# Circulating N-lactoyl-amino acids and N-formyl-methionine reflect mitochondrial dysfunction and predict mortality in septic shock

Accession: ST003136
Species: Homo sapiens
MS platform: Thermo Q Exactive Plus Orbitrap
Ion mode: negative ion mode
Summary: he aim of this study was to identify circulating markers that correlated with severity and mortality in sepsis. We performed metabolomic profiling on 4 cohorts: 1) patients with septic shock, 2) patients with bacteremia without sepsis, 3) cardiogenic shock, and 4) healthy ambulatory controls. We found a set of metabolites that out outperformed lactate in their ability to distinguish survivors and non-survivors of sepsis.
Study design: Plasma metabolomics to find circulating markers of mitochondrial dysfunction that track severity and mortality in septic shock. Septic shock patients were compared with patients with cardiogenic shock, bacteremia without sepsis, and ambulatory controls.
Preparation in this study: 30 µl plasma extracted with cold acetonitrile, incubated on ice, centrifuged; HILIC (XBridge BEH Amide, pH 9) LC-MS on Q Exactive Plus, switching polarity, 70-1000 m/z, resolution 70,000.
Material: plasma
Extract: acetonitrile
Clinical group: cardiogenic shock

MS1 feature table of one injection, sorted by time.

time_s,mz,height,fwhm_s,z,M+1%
372,212.075,2.7e5,354,-,-
372,404.003,1.8e5,11,-,-
372,504.971,1.4e5,6,-,-
372,486.008,1.4e5,7,-,-
374,142.996,1.0e6,37,-,-
374,532.983,7.2e5,23,-,-
374,628.477,5.3e5,8,-,-
374,305.051,3.1e5,7,-,-
374,483.133,2.0e5,15,-,-
374,360.989,1.6e5,5,-,-
374,278.986,1.5e5,12,-,-
375,341.109,8.2e5,6,-,-
375,368.977,6.4e5,21,-,-
375,450.980,6.4e5,22,-,-
375,401.130,5.7e5,7,-,-
375,598.955,3.8e5,16,-,-
375,221.067,3.0e5,26,-,-
375,185.076,2.6e5,7,-,-
376,100.986,8.1e5,5,-,-
376,286.974,7.2e5,6,-,-
376,85.005,4.3e5,65,-,-
376,262.104,3.2e5,5,-,-
376,72.993,1.6e5,6,-,-
377,204.971,9.2e5,6,-,-
377,131.046,5.9e5,6,-,-
377,104.036,4.5e5,5,-,-
377,164.978,3.0e5,9,-,-
377,270.942,1.9e5,5,-,-
377,352.946,1.9e5,17,-,-
377,80.012,1.6e5,8,-,-
377,176.044,1.5e5,17,-,-
377,99.010,1.1e5,6,-,-
377,162.960,1.1e5,5,-,-
377,111.020,8.9e4,25,-,-
377,109.041,8.4e4,25,-,-
377,146.025,7.4e4,25,-,-
377,87.020,6.3e4,24,-,-
377,102.064,6.3e4,24,-,-
378,222.062,7.3e5,6,-,-
378,215.033,6.9e5,5,-,-
378,347.003,4.7e5,8,-,-
378,87.009,4.2e5,17,-,-
378,131.083,3.1e5,8,-,-
378,117.019,2.6e5,12,-,-
378,261.059,2.2e5,5,-,-
378,217.030,2.1e5,5,-,-
378,71.014,1.5e5,83,-,-
378,348.998,1.5e5,9,-,-
378,149.045,1.3e5,18,-,-
378,125.024,1.3e5,6,-,-
378,105.019,1.2e5,16,-,-
378,404.105,1.0e5,7,-,-
378,121.044,9.6e4,4,-,-
378,334.126,9.6e4,6,-,-
378,287.109,9.5e4,6,-,-
378,127.051,8.8e4,16,-,-
378,93.046,8.3e4,14,-,-
378,155.059,7.9e4,14,-,-
378,90.028,6.1e4,25,-,-
379,581.044,4.3e5,6,1,29
379,395.056,3.2e5,5,-,-
379,201.025,2.2e5,8,-,-
379,457.031,1.8e5,6,-,-
379,128.035,1.7e5,18,-,-
379,111.009,1.5e5,11,-,-
379,539.033,1.5e5,8,-,-
379,293.176,1.3e5,14,-,-
379,253.032,1.2e5,7,-,-
379,102.056,1.2e5,9,-,-
379,377.086,1.2e5,5,-,-
379,177.040,1.1e5,11,-,-
379,99.009,1.0e5,6,-,-
379,220.065,9.9e4,5,-,-
379,217.083,9.2e4,7,-,-
379,283.029,8.7e4,5,-,-
379,523.002,7.3e4,6,-,-
379,357.029,7.2e4,6,-,-
379,105.047,6.4e4,24,-,-
379,187.025,6.3e4,6,-,-
379,159.030,6.2e4,8,-,-
379,120.038,5.7e4,14,-,-
379,353.007,5.2e4,7,-,-
379,358.010,5.1e4,5,-,-
379,130.051,5.1e4,22,-,-
379,126.020,4.9e4,7,-,-
379,644.997,4.5e4,10,-,-
379,242.985,3.9e4,23,-,-
379,126.031,3.9e4,24,-,-
381,166.015,9.3e5,5,-,-
381,671.077,9.0e5,5,1,54
381,92.035,7.9e5,16,-,-
381,147.030,7.9e5,11,-,-
381,132.030,7.7e5,9,-,-
381,693.058,6.4e5,5,1,46
381,122.025,5.1e5,5,-,-
381,190.036,4.0e5,5,-,-
381,341.999,3.6e5,5,-,-
381,115.004,3.6e5,8,-,-
381,351.009,3.1e5,6,-,-
381,135.027,3.1e5,8,-,-
